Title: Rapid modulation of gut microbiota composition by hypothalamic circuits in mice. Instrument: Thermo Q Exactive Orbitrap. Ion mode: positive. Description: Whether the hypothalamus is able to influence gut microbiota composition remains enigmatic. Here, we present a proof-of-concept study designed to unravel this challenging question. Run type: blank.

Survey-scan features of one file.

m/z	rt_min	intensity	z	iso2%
424.3623	30.41	1.2e4	-	-
144.0806	30.41	9.8e3	-	-
82.0526	30.52	6.9e4	-	-
186.9336	30.52	1.8e4	-	-
394.3520	30.52	1.3e4	-	-
167.0816	30.52	1.2e4	-	-
212.9641	30.52	1.2e4	-	-
67.0418	30.58	2.8e5	-	-
96.0574	30.58	5.7e4	-	-
172.1331	30.58	1.8e4	-	-
98.9188	30.58	1.8e4	-	-
363.8085	30.58	1.4e4	-	-
379.7799	30.58	1.4e4	-	-
356.7872	30.58	1.2e4	-	-
139.0978	30.58	1.2e4	-	-
218.1539	30.58	9.8e3	-	-
134.9663	30.58	8.3e3	-	-
83.0805	30.63	1.7e5	-	-
229.9539	30.63	2.9e4	-	-
284.1701	30.63	1.4e4	-	-
330.9155	30.63	1.3e4	-	-
144.1382	30.63	1.3e4	-	-
64.0181	30.63	1.2e4	-	-
114.1276	30.63	9.1e3	-	-
81.0424	30.68	1.2e5	-	-
257.1785	30.74	1.0e4	-	-
82.0526	30.79	6.8e4	-	-
81.0488	30.79	4.6e4	-	-
110.5217	30.79	2.8e4	-	-
89.5066	30.79	2.4e4	-	-
109.5215	30.79	1.5e4	-	-
159.0997	30.79	1.3e4	-	-
149.0822	30.84	2.1e4	-	-
81.0524	30.84	1.9e4	-	-
273.1670	30.84	1.6e4	-	-
236.9081	30.84	1.2e4	-	-
66.0340	30.90	1.5e5	-	-
84.0442	30.90	5.7e4	-	-
277.2005	30.90	1.8e4	-	-
162.9068	30.90	1.4e4	-	-
